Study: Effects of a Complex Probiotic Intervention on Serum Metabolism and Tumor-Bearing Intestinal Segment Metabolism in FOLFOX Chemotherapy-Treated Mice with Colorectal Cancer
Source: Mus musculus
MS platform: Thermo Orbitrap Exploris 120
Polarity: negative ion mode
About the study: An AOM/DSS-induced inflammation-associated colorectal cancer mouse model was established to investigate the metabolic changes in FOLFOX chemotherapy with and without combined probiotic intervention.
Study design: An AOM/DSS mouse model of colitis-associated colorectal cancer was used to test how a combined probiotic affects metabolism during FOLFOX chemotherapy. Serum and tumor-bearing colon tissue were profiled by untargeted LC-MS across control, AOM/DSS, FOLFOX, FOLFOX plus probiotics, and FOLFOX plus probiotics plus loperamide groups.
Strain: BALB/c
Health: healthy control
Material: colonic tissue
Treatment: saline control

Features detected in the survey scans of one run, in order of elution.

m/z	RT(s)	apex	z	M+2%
488.090	64	1.3e5	-	-
427.260	65	1.9e6	1	29
182.929	65	6.1e5	-	-
112.895	65	4.5e5	-	-
409.090	65	4.1e5	-	-
144.869	65	3.3e5	-	-
476.277	65	3.3e5	-	-
407.200	65	2.9e5	-	-
844.559	65	2.3e5	1	-
413.244	65	1.9e5	-	-
153.868	65	1.8e5	-	-
329.189	65	1.5e5	-	-
137.891	65	1.5e5	-	-
126.987	65	1.5e5	-	-
532.260	65	1.4e5	-	-
367.044	65	1.4e6	1	-
464.313	65	5.0e5	1	-
146.866	65	3.7e5	-	-
794.543	65	2.1e5	1	-
303.081	65	1.7e5	-	-
774.541	65	1.6e5	-	-
369.060	66	5.4e5	-	-
328.077	66	1.6e5	-	-
200.056	67	7.9e5	-	-
281.014	67	3.7e5	-	-
110.024	67	2.5e5	-	-
152.035	67	1.9e5	-	-
846.013	67	1.9e5	3	-
523.106	67	1.7e5	-	-
998.010	67	1.4e5	1	-
116.003	67	1.3e5	-	-
979.345	67	4.0e5	1	106
697.327	67	3.2e5	-	-
462.987	67	3.2e5	1	57
328.482	67	3.1e5	-	-
1049.016	67	3.0e5	-	-
982.008	67	2.9e5	1	-
840.666	67	2.8e5	3	-
834.010	67	2.7e5	-	-
329.482	67	2.7e5	-	-
497.657	67	2.3e5	-	-
802.669	67	2.2e5	-	-
330.479	67	2.2e5	-	-
517.988	67	2.2e5	-	-
515.990	67	2.2e5	-	-
978.014	67	2.2e5	-	-
354.984	67	2.1e5	-	-
944.676	67	2.0e5	-	-
871.341	67	1.8e5	-	-
621.996	67	1.7e5	-	-
301.981	67	1.6e5	-	-
847.011	67	1.4e5	-	-
461.989	67	1.4e5	-	-
876.001	67	1.3e5	-	-
140.975	68	9.8e5	-	-
195.975	68	8.1e5	-	-
70.946	68	8.1e5	-	-
836.006	68	7.7e5	1	-
1052.011	68	6.6e5	1	84
193.978	68	6.1e5	-	-
1050.014	68	5.8e5	1	-
836.671	68	5.1e5	3	-
87.972	68	4.7e5	-	-
1050.682	68	4.4e5	3	-
783.003	68	4.2e5	1	102
197.972	68	3.7e5	-	-
872.672	68	3.5e5	-	-
1014.682	68	3.0e5	-	-
144.969	68	3.0e5	-	-
942.011	68	2.9e5	-	-
874.004	68	2.8e5	-	-
925.012	68	2.7e5	-	-
872.008	68	2.6e5	-	-
97.965	68	2.6e5	-	-
977.347	68	2.5e5	-	-
1049.350	68	2.5e5	-	-
927.673	68	2.4e5	-	-
623.993	68	2.3e5	1	-
945.341	68	2.3e5	-	-
801.337	68	2.2e5	-	-
356.981	68	2.2e5	-	-
355.983	68	2.2e5	-	-
926.343	68	2.1e5	-	-
1017.343	68	2.1e5	-	-
697.993	68	2.0e5	-	-
641.661	68	2.0e5	-	-
660.661	68	1.9e5	-	-
409.984	68	1.8e5	-	-
640.329	68	1.7e5	-	-
1160.018	68	1.6e5	-	-
123.949	68	1.6e5	-	-
698.659	68	1.6e5	-	-
942.678	68	1.6e5	3	-
460.990	68	1.6e5	-	-
490.487	68	1.6e5	-	-
488.489	68	1.5e5	-	-
765.337	68	1.5e5	-	-
678.994	68	1.5e5	-	-
489.489	68	1.4e5	-	-
841.996	68	1.4e5	-	-
327.483	68	1.3e5	-	-
279.021	69	1.0e6	-	-
838.003	69	9.9e5	1	50
72.943	69	5.6e5	-	-
693.333	69	4.7e5	-	-
873.338	69	3.5e5	-	-
89.969	69	3.4e5	-	-
948.003	69	3.1e5	-	-
499.654	69	2.4e5	-	-
784.334	69	2.3e5	-	-
498.988	69	2.2e5	-	-
802.002	69	2.1e5	-	-
875.334	69	2.1e5	-	-
640.995	69	2.0e5	-	-
659.330	69	2.0e5	-	-
925.673	69	1.6e5	-	-
870.677	69	1.6e5	-	-
596.494	69	1.6e5	-	-
1053.511	69	1.6e5	-	-
676.331	69	1.5e5	-	-
551.992	69	1.5e5	-	-
918.505	69	1.4e5	-	-
782.337	69	1.4e5	-	-
248.979	69	1.4e5	-	-
659.994	69	1.4e5	-	-
1018.677	69	1.3e5	-	-
766.667	69	1.3e5	-	-
838.334	69	1.3e5	-	-
695.996	69	7.1e5	-	-
695.330	69	6.2e5	-	-
944.009	69	5.4e5	-	-
693.999	69	5.3e5	-	-
694.664	69	5.2e5	1	71
838.668	69	4.2e5	3	-
874.670	69	2.7e5	-	-
676.996	69	2.5e5	-	-
498.323	69	2.4e5	-	-
552.657	69	2.4e5	-	-
1048.018	69	2.3e5	-	-
658.664	69	2.2e5	-	-
834.675	69	2.1e5	3	-
692.667	69	2.1e5	-	-
730.000	69	2.0e5	1	70
1033.014	69	2.0e5	-	-
692.001	69	1.9e5	-	-
928.340	69	1.8e5	-	-
657.998	69	1.8e5	-	-
946.673	69	1.8e5	3	-
1034.345	69	1.7e5	-	-
125.946	69	1.7e5	-	-
320.063	69	1.7e5	-	-
604.994	69	1.6e5	-	-
303.978	69	1.6e5	-	-
1050.517	69	1.6e5	-	-
642.327	69	1.5e5	-	-
767.332	69	1.5e5	-	-
984.007	69	1.4e5	-	-
1055.342	69	1.4e5	-	-
804.001	69	1.4e5	-	-
1106.516	70	1.8e5	2	-
1017.009	71	1.6e5	-	-
917.508	71	1.4e5	-	-
1052.347	71	1.3e5	3	-
980.010	71	4.5e5	-	-
980.675	71	4.1e5	-	-
978.679	71	3.0e5	-	-
1014.013	71	2.5e5	1	-
1010.765	71	2.1e5	-	-
785.668	71	1.5e5	-	-
1065.267	71	1.5e5	-	-
1020.013	71	1.3e5	-	-
155.865	71	1.3e5	-	-
410.085	72	2.8e5	-	-
1033.682	72	2.5e5	-	-
124.988	72	2.2e5	-	-
228.980	72	2.2e5	-	-
243.048	72	1.7e5	-	-
244.058	72	1.7e5	-	-
270.074	72	1.6e5	-	-
1036.346	72	1.6e5	-	-
257.077	72	1.6e5	-	-
1104.517	72	1.4e5	2	-
340.079	73	7.0e5	-	-
365.207	73	3.0e5	-	-
198.026	73	2.8e5	-	-
783.669	73	2.4e5	-	-
379.099	73	2.1e5	-	-
835.507	73	1.9e5	-	-
1103.021	73	1.7e5	2	-
245.077	73	1.6e5	-	-
1106.020	73	1.6e5	-	-
1035.012	73	1.5e5	-	-
92.025	73	1.2e6	-	-
229.047	73	1.2e6	-	-
259.022	73	6.6e5	-	-
225.993	73	5.6e5	-	-
279.011	73	5.3e5	-	-
329.232	73	4.6e5	-	-
231.044	73	4.3e5	-	-
192.989	73	4.2e5	-	-
1053.343	73	3.9e5	1	-
302.898	73	3.6e5	-	-
228.977	73	3.2e5	-	-
1016.677	73	3.1e5	-	-
342.076	73	2.6e5	-	-
174.001	73	2.6e5	-	-
245.006	73	2.4e5	-	-
293.050	73	2.2e5	-	-
320.869	73	2.2e5	-	-
387.193	73	1.9e5	-	-
1013.346	73	1.8e5	-	-
303.012	73	1.8e5	-	-
944.261	73	1.7e5	1	-
1012.262	73	1.6e5	-	-
193.024	73	1.6e5	-	-
1064.268	73	1.4e5	-	-
192.022	73	1.3e5	-	-
223.996	74	1.6e6	-	-
241.011	74	1.3e6	1	30
172.004	74	8.3e5	-	-
229.011	74	6.6e5	1	-
103.003	74	5.2e5	-	-
205.028	74	4.7e5	-	-
363.208	74	3.6e5	-	-
130.889	74	3.4e5	-	-
277.013	74	3.3e5	-	-
304.895	74	2.9e5	-	-
199.001	74	2.6e5	-	-
1054.676	74	2.6e5	-	-
1018.273	74	2.6e5	-	-
261.018	74	2.3e5	-	-
1018.009	74	2.3e5	-	-
229.008	74	2.2e5	-	-
268.918	74	2.2e5	-	-
393.226	74	2.1e5	-	-
240.019	74	2.0e5	-	-
148.028	74	1.9e5	-	-
535.259	74	1.8e5	-	-
252.944	74	1.8e5	-	-
266.043	74	1.7e5	-	-
172.995	74	1.7e5	-	-
925.676	74	1.6e5	-	-
295.069	74	1.5e5	-	-
194.986	74	1.5e5	-	-
1184.524	74	1.3e5	1	-
128.892	75	3.9e5	-	-
1016.011	75	3.9e5	-	-
944.508	75	3.7e5	2	-
198.017	75	3.2e5	-	-
354.235	75	3.0e5	-	-
333.206	75	1.9e5	-	-
351.216	75	1.4e5	-	-
341.224	75	1.3e5	-	-
837.504	75	3.8e5	-	-
329.151	75	2.5e5	-	-
1107.015	75	1.8e5	-	-
803.333	75	1.6e5	-	-
157.027	75	1.5e5	-	-
220.970	75	1.4e5	-	-
194.056	75	1.4e5	-	-
1015.347	76	3.8e5	-	-
946.506	76	3.2e5	1	-
836.505	76	2.3e5	-	-
944.758	76	2.0e5	-	-
367.240	76	1.6e5	-	-
977.348	76	1.4e5	-	-
782.337	76	1.3e5	-	-
498.323	76	1.7e5	-	-
1051.514	76	1.5e5	-	-
1105.517	76	1.5e5	-	-
1032.348	76	1.5e5	-	-
835.007	77	1.5e5	-	-
1065.762	77	1.5e5	-	-
838.502	78	3.7e5	-	-
943.509	78	2.9e5	-	-
1104.021	78	1.6e5	-	-
677.663	78	1.4e5	-	-
319.239	78	1.3e5	-	-
339.208	78	8.1e5	1	34
942.513	78	2.1e5	-	-
1077.019	78	1.4e5	2	-
168.013	79	5.2e5	-	-
315.208	79	2.6e5	-	-
291.208	79	1.8e5	-	-
236.092	80	1.6e6	-	-
173.986	80	1.4e6	-	-
321.094	80	5.5e5	-	-
317.224	80	4.4e5	-	-
134.001	80	1.9e5	-	-
369.226	80	1.8e6	1	-
71.014	80	1.8e6	-	-
476.276	80	1.2e6	-	-
255.047	80	1.1e6	-	-
221.029	80	7.5e5	-	-
146.866	80	5.7e5	-	-
163.840	80	4.8e5	-	-
155.910	80	4.7e5	-	-
311.221	80	4.5e5	-	-
329.189	80	4.1e5	-	-
75.008	80	3.8e5	-	-
157.908	80	3.6e5	-	-
267.072	80	2.7e5	-	-
164.839	80	2.1e5	-	-
98.019	80	2.0e5	-	-
132.886	80	1.9e5	-	-
309.206	80	1.3e5	-	-
208.028	81	1.6e6	-	-
353.232	81	1.5e6	-	-
288.921	81	1.3e6	-	-
286.924	81	1.3e6	-	-
229.047	81	1.3e6	-	-
304.895	81	1.0e6	-	-
182.929	81	1.0e6	1	47
302.898	81	9.7e5	-	-
189.003	81	9.7e5	-	-
96.922	81	9.2e5	-	-
140.986	81	8.1e5	-	-
277.155	81	7.8e5	-	-
147.029	81	6.9e5	-	-
266.921	81	6.8e5	-	-
124.971	81	6.0e5	-	-
112.895	81	5.7e5	-	-
276.028	81	5.3e5	-	-
416.227	81	4.9e5	-	-
165.837	81	4.9e5	-	-
150.886	81	4.8e5	-	-
320.869	81	4.8e5	-	-
432.222	81	4.5e5	-	-
250.947	81	4.5e5	-	-
152.883	81	4.4e5	-	-
268.918	81	4.4e5	-	-
231.044	81	4.3e5	-	-
306.892	81	4.1e5	-	-
144.869	81	3.9e5	-	-
318.872	81	3.8e5	-	-
161.008	81	3.6e5	-	-
166.860	81	3.5e5	-	-
282.895	81	3.5e5	-	-
300.073	81	3.5e5	-	-
367.044	81	3.5e5	-	-
746.510	81	3.3e5	1	-
616.959	81	3.1e5	-	-
248.034	81	3.0e5	-	-
284.892	81	2.9e5	-	-
722.511	81	2.8e5	1	-
123.979	81	2.8e5	-	-
816.529	81	2.6e5	-	-
311.996	81	2.4e5	-	-
310.000	81	2.4e5	-	-
244.022	81	2.2e5	-	-
844.560	81	2.1e5	1	62
257.067	81	2.0e5	-	-
244.940	81	2.0e5	-	-
532.260	81	2.0e5	-	-
243.001	81	2.0e5	-	-
211.000	81	1.9e5	-	-
327.971	81	1.9e5	-	-
162.842	81	1.7e5	-	-
215.032	81	1.7e5	-	-
296.053	81	1.6e5	-	-
167.834	81	1.6e5	-	-
367.211	81	1.6e5	-	-
240.063	81	1.5e5	-	-
242.789	81	1.4e5	-	-
136.891	82	1.7e6	-	-
117.055	82	1.7e6	-	-
119.976	82	1.7e6	-	-
137.035	82	8.3e5	-	-
135.970	82	6.9e5	-	-
315.002	82	5.8e5	-	-
183.015	82	5.3e5	-	-
528.271	82	4.5e5	-	-
618.955	82	4.0e5	-	-
452.276	82	3.9e5	-	-
199.037	82	3.5e5	-	-
168.857	82	3.3e5	-	-
153.981	82	3.1e5	-	-
166.013	82	3.0e5	-	-
96.969	82	3.0e5	-	-
581.307	82	2.6e5	-	-
634.929	82	2.6e5	-	-
160.040	82	2.2e5	-	-
620.952	82	2.2e5	-	-
118.014	82	2.1e5	-	-
208.964	82	2.1e5	-	-
632.933	82	1.9e5	-	-
750.541	82	1.9e5	-	-
413.055	82	1.7e5	-	-
201.034	82	1.4e5	-	-
154.880	82	1.4e5	-	-
130.957	82	1.3e5	-	-
182.031	82	1.3e5	-	-
135.894	82	6.5e5	-	-
208.001	82	6.2e5	-	-
154.036	82	5.5e5	-	-
137.917	82	5.4e5	-	-
115.003	82	4.1e5	-	-
207.953	82	3.6e5	-	-
156.004	82	3.5e5	-	-
552.271	82	3.5e5	-	-
